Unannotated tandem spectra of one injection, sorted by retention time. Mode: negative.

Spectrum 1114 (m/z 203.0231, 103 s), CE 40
mass=59.014;height=100
mass=61.018;height=4
mass=200.978;height=4
mass=201.072;height=28
mass=203.024;height=12

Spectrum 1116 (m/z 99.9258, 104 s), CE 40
mass=75.827;height=4
mass=84.637;height=4
mass=90.276;height=4
mass=99.926;height=100

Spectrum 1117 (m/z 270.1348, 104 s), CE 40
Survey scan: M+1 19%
mass=91.054;height=4
mass=147.100;height=4
mass=201.072;height=29
mass=202.079;height=100
mass=203.087;height=80
mass=270.134;height=7

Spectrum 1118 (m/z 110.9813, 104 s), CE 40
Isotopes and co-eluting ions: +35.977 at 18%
mass=61.989;height=100

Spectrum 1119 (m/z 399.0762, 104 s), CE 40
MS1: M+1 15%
mass=53.029;height=4
mass=59.014;height=7
mass=66.990;height=4
mass=106.064;height=4
mass=153.067;height=4
mass=184.014;height=4
mass=201.072;height=20
mass=202.079;height=100
mass=203.087;height=72
mass=218.948;height=3
mass=234.975;height=6
mass=235.069;height=5

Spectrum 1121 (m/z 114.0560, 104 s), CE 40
mass=58.541;height=5
mass=82.741;height=6
mass=86.242;height=5
mass=95.200;height=6
mass=112.284;height=5
mass=114.056;height=100

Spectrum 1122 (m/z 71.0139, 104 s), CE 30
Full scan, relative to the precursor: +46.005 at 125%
mass=71.014;height=100

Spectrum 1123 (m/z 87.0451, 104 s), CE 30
mass=54.424;height=39
mass=57.233;height=42
mass=63.102;height=41
mass=87.045;height=100

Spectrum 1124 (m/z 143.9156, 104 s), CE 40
mass=61.988;height=100
mass=99.926;height=36
mass=117.021;height=3
mass=143.916;height=5

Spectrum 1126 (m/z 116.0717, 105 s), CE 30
mass=99.926;height=15
mass=116.072;height=100

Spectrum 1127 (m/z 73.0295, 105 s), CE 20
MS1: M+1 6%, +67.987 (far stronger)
mass=56.326;height=100
mass=59.315;height=90
mass=62.033;height=94

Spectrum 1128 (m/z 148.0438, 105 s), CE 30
mass=61.988;height=100
mass=62.986;height=51
mass=62.993;height=18
mass=103.957;height=27
mass=133.054;height=21

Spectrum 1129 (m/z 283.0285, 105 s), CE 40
mass=59.014;height=29
mass=73.089;height=4
mass=78.959;height=5
mass=161.155;height=3
mass=201.026;height=19
mass=201.072;height=23
mass=202.079;height=100
mass=203.087;height=63

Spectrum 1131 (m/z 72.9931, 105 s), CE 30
mass=55.433;height=14
mass=72.993;height=100

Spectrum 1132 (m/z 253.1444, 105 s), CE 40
mass=87.072;height=4
mass=201.071;height=28
mass=202.079;height=100
mass=203.087;height=83
mass=209.155;height=24

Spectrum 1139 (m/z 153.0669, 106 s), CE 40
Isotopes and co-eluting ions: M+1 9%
mass=61.868;height=85
mass=68.331;height=87
mass=78.853;height=96
mass=83.395;height=78
mass=110.630;height=84
mass=124.902;height=100
mass=136.867;height=89
mass=150.119;height=99

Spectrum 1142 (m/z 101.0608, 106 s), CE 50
mass=59.014;height=10
mass=101.061;height=100

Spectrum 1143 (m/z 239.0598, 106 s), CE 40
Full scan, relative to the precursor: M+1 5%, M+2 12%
mass=59.014;height=12
mass=61.988;height=6
mass=74.991;height=7
mass=91.022;height=9
mass=93.001;height=3
mass=116.929;height=3
mass=149.010;height=3
mass=194.905;height=3
mass=201.072;height=11
mass=202.079;height=54
mass=203.087;height=39
mass=206.996;height=3
mass=223.029;height=100

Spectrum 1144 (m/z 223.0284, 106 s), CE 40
mass=59.014;height=7
mass=61.988;height=6
mass=74.991;height=11
mass=90.869;height=5
mass=201.072;height=19
mass=202.079;height=100
mass=203.087;height=81
mass=207.996;height=6

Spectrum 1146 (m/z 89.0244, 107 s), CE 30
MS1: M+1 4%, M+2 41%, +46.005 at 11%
mass=53.767;height=4
mass=55.371;height=3
mass=56.778;height=4
mass=68.196;height=4
mass=77.836;height=4
mass=89.024;height=100

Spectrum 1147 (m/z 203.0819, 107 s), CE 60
mass=59.014;height=100
mass=91.980;height=5
mass=141.029;height=5
mass=188.198;height=5
mass=201.072;height=22

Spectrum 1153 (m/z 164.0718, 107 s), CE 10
mass=78.919;height=27
mass=164.072;height=100

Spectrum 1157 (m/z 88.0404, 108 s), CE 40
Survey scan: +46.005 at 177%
mass=53.578;height=6
mass=58.284;height=6
mass=62.235;height=5
mass=64.344;height=5
mass=66.623;height=5
mass=67.617;height=5
mass=88.040;height=100

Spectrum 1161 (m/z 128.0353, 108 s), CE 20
mass=66.686;height=3
mass=67.808;height=4
mass=68.511;height=4
mass=128.036;height=100

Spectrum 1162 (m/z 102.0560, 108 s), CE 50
mass=55.405;height=41
mass=57.410;height=34
mass=61.988;height=100
mass=67.870;height=33
mass=102.056;height=48

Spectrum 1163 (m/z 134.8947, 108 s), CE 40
mass=66.010;height=57
mass=92.026;height=8
mass=93.020;height=26
mass=99.926;height=4
mass=108.031;height=29
mass=132.945;height=3
mass=134.895;height=100

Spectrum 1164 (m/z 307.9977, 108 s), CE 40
mass=60.093;height=5
mass=61.988;height=30
mass=91.899;height=5
mass=201.072;height=24
mass=202.079;height=100
mass=203.087;height=80

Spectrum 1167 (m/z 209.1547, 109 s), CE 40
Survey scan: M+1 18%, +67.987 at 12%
mass=121.030;height=16
mass=201.072;height=25
mass=202.079;height=100
mass=203.087;height=83
mass=209.155;height=54

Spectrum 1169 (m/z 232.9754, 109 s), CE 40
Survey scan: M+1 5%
mass=59.014;height=100
mass=135.152;height=5
mass=188.985;height=5
mass=201.071;height=20
mass=202.079;height=86
mass=202.977;height=5
mass=203.086;height=64
mass=214.914;height=19

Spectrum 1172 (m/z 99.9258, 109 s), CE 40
mass=55.519;height=4
mass=61.302;height=4
mass=70.226;height=4
mass=81.480;height=4
mass=82.238;height=4
mass=99.926;height=100

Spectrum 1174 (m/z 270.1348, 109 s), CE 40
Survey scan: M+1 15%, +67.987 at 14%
mass=68.935;height=5
mass=188.094;height=8
mass=201.072;height=24
mass=202.079;height=100
mass=203.087;height=89
mass=259.321;height=6
mass=270.136;height=10

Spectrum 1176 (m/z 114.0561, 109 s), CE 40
mass=58.554;height=5
mass=58.876;height=6
mass=63.711;height=5
mass=107.499;height=6
mass=114.056;height=100

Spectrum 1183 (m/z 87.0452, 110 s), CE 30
mass=82.825;height=16
mass=87.045;height=100

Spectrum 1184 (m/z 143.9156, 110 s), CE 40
mass=61.988;height=100
mass=99.926;height=41
mass=117.021;height=3
mass=143.916;height=6

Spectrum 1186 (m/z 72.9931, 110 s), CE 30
mass=53.140;height=20
mass=63.544;height=17
mass=72.993;height=100

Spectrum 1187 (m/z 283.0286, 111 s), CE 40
mass=59.014;height=31
mass=90.968;height=5
mass=201.026;height=28
mass=201.072;height=26
mass=202.079;height=100
mass=203.086;height=81

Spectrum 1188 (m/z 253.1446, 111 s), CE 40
mass=201.073;height=22
mass=202.079;height=100
mass=203.087;height=74
mass=209.154;height=23

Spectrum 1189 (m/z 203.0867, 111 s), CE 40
mass=59.014;height=100
mass=99.059;height=4
mass=159.033;height=6
mass=201.072;height=23
mass=203.087;height=88

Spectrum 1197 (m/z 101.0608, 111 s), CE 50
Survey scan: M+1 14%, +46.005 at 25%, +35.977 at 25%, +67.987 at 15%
mass=100.926;height=32
mass=100.946;height=79
mass=101.061;height=100

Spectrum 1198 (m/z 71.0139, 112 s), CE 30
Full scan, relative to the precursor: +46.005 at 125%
mass=50.876;height=17
mass=71.014;height=100

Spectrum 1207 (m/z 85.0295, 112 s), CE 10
mass=57.993;height=24
mass=85.030;height=100

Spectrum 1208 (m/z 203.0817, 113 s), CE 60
mass=59.014;height=100
mass=85.937;height=6
mass=201.071;height=27

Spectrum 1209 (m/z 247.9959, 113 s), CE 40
mass=61.989;height=15
mass=79.958;height=5
mass=80.965;height=16
mass=136.007;height=83
mass=163.018;height=44
mass=201.072;height=24
mass=202.079;height=100
mass=203.087;height=77

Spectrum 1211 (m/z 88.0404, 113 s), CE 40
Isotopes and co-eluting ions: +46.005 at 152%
mass=72.728;height=5
mass=88.040;height=100

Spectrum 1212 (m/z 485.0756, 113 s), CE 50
mass=59.014;height=13
mass=61.989;height=13
mass=130.063;height=4
mass=201.072;height=19
mass=202.079;height=100
mass=203.087;height=76
mass=467.552;height=4

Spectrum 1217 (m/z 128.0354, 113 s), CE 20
mass=99.994;height=9
mass=128.035;height=100

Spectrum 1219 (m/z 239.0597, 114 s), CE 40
mass=59.014;height=11
mass=61.988;height=8
mass=74.991;height=8
mass=91.022;height=7
mass=116.929;height=5
mass=149.010;height=3
mass=194.907;height=3
mass=201.071;height=16
mass=202.079;height=59
mass=203.087;height=45
mass=206.999;height=3
mass=220.901;height=3
mass=223.028;height=100
mass=223.056;height=4

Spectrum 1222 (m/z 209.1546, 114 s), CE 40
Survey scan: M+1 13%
mass=121.029;height=17
mass=201.071;height=20
mass=202.079;height=100
mass=203.087;height=73
mass=209.155;height=32

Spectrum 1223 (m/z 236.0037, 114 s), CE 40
mass=59.014;height=100
mass=61.988;height=2
mass=132.971;height=3
mass=151.026;height=14
mass=176.961;height=2
mass=191.984;height=5
mass=201.072;height=6
mass=202.079;height=33
mass=203.087;height=25

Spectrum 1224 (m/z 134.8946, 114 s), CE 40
mass=66.010;height=32
mass=87.995;height=2
mass=92.026;height=4
mass=93.021;height=16
mass=99.926;height=4
mass=108.032;height=18
mass=134.895;height=100

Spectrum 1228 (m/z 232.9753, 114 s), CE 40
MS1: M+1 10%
mass=59.014;height=90
mass=188.986;height=8
mass=201.072;height=23
mass=202.079;height=100
mass=203.087;height=78
mass=214.915;height=11
mass=232.974;height=5

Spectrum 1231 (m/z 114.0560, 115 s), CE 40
mass=56.697;height=6
mass=60.439;height=6
mass=107.230;height=6
mass=114.056;height=100

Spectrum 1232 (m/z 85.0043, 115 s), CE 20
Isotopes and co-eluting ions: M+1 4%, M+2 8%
mass=53.634;height=100

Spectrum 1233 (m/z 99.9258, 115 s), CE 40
mass=53.720;height=3
mass=58.825;height=3
mass=70.454;height=3
mass=99.926;height=100

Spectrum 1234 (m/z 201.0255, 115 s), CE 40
mass=59.014;height=100
mass=60.017;height=10
mass=61.988;height=9
mass=99.926;height=6
mass=116.929;height=10
mass=139.136;height=3
mass=141.936;height=7
mass=158.038;height=5

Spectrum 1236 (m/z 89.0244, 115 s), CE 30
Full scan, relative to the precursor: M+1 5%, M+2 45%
mass=89.024;height=100

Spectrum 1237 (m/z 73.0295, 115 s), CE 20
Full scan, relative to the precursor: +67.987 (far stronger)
mass=55.944;height=100
mass=64.344;height=91

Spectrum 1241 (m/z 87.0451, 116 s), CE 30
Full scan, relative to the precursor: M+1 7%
mass=72.344;height=4
mass=87.045;height=100

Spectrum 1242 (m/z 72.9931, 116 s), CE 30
mass=69.601;height=16
mass=72.993;height=100

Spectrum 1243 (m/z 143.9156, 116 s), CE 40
mass=61.988;height=100
mass=99.926;height=48
mass=117.021;height=4
mass=143.916;height=7

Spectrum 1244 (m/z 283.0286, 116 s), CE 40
mass=59.014;height=19
mass=68.963;height=3
mass=151.026;height=8
mass=201.025;height=15
mass=201.071;height=24
mass=202.057;height=2
mass=202.079;height=100
mass=203.087;height=68

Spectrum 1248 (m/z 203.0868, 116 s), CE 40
mass=59.014;height=98
mass=195.181;height=5
mass=201.071;height=40
mass=203.087;height=100

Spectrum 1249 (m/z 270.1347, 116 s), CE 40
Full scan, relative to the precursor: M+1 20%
mass=76.999;height=4
mass=84.097;height=3
mass=139.077;height=3
mass=201.071;height=24
mass=202.079;height=100
mass=203.087;height=79
mass=270.134;height=6

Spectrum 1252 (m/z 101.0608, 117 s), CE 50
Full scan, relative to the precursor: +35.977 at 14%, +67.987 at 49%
mass=59.014;height=17
mass=101.061;height=100

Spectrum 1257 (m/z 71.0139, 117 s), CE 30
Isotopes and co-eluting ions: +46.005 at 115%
mass=57.650;height=19
mass=64.666;height=23
mass=71.014;height=100

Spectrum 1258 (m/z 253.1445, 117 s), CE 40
mass=83.034;height=4
mass=88.867;height=4
mass=172.091;height=4
mass=201.072;height=20
mass=202.079;height=100
mass=203.087;height=83
mass=209.153;height=17

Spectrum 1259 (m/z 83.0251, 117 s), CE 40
mass=75.940;height=7
mass=83.025;height=100

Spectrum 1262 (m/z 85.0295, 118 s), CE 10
mass=57.993;height=36
mass=66.976;height=17
mass=85.030;height=100

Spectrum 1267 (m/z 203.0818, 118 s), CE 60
mass=59.014;height=100
mass=99.122;height=5
mass=201.071;height=26

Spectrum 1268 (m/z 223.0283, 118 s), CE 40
mass=61.988;height=4
mass=74.991;height=7
mass=197.242;height=4
mass=201.072;height=20
mass=202.079;height=100
mass=203.087;height=77

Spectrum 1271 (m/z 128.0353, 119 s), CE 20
mass=64.040;height=3
mass=128.035;height=100

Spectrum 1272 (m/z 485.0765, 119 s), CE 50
mass=58.020;height=4
mass=59.014;height=13
mass=61.988;height=5
mass=98.904;height=4
mass=201.072;height=22
mass=202.079;height=100
mass=203.087;height=83

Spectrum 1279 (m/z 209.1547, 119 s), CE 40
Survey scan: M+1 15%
mass=61.989;height=5
mass=121.030;height=13
mass=146.976;height=4
mass=201.072;height=21
mass=202.079;height=100
mass=203.087;height=70
mass=209.155;height=31

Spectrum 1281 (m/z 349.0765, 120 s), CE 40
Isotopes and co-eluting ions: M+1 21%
mass=115.009;height=3
mass=135.031;height=100
mass=176.005;height=3
mass=201.072;height=17
mass=202.079;height=81
mass=203.087;height=66
mass=267.073;height=70

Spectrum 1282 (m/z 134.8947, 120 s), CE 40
mass=63.031;height=1
mass=66.010;height=29
mass=92.026;height=5
mass=93.021;height=13
mass=99.926;height=5
mass=108.032;height=15
mass=108.040;height=3
mass=108.917;height=1
mass=134.895;height=100

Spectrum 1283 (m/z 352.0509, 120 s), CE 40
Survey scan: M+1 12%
mass=61.988;height=43
mass=135.031;height=100
mass=201.071;height=22
mass=202.079;height=90
mass=203.087;height=90
mass=262.752;height=4
mass=267.073;height=89
mass=352.053;height=14

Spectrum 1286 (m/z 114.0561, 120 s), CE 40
mass=64.188;height=5
mass=107.513;height=4
mass=114.056;height=100

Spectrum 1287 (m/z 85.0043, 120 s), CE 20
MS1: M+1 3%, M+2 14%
mass=61.218;height=100
mass=80.948;height=98

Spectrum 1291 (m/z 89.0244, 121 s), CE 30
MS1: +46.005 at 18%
mass=50.376;height=3
mass=73.125;height=3
mass=89.024;height=100

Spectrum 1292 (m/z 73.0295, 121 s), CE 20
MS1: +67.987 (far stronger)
mass=57.148;height=100
mass=62.030;height=88
mass=63.162;height=91

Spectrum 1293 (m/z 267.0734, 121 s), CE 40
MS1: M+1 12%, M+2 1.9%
mass=135.031;height=70
mass=136.036;height=81
mass=201.072;height=25
mass=202.079;height=100
mass=203.087;height=89

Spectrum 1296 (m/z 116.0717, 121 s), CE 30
mass=99.926;height=14
mass=116.072;height=100

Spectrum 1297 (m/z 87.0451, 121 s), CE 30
mass=54.120;height=28
mass=56.861;height=25
mass=58.347;height=27
mass=84.366;height=24
mass=87.045;height=100

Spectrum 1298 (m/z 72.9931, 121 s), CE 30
mass=72.993;height=14
mass=73.030;height=100

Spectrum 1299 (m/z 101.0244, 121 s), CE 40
mass=59.014;height=100

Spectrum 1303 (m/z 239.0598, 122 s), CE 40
mass=59.014;height=11
mass=61.988;height=7
mass=74.991;height=8
mass=91.022;height=11
mass=110.879;height=3
mass=116.929;height=8
mass=149.010;height=3
mass=194.908;height=6
mass=201.071;height=10
mass=202.079;height=56
mass=203.087;height=45
mass=223.028;height=100
mass=223.057;height=3
mass=236.783;height=3

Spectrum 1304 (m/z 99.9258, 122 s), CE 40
mass=56.179;height=3
mass=62.305;height=3
mass=74.216;height=3
mass=78.641;height=3
mass=89.048;height=3
mass=99.926;height=100

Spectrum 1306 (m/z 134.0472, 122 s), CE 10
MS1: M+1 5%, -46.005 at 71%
mass=107.024;height=2
mass=134.047;height=100

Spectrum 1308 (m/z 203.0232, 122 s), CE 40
mass=59.014;height=100
mass=159.034;height=6
mass=201.071;height=18
mass=203.024;height=13

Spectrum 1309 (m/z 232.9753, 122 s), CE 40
mass=59.014;height=100
mass=73.897;height=7
mass=81.937;height=6
mass=188.986;height=10
mass=201.071;height=26
mass=202.079;height=100
mass=203.087;height=84
mass=214.915;height=18

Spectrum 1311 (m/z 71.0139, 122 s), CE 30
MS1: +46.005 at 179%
mass=63.250;height=29
mass=71.014;height=100

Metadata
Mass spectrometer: Thermo Orbitrap Exploris 120
Sample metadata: run type: pooled QC; material: Tumor cells; chromatography: HILIC; Atlantis Premier BEH Z-HILIC Column (2.1 × 100 mm, 1.7 μm)
Study: Metabolic Flux Analysis of Glycolysis and the Pentose Phosphate Pathway Using U-¹³C-Glucose Stable Isotope Tracing in Wild-type and sgTIGAR HT-29 Cl.16E Cells
Accession: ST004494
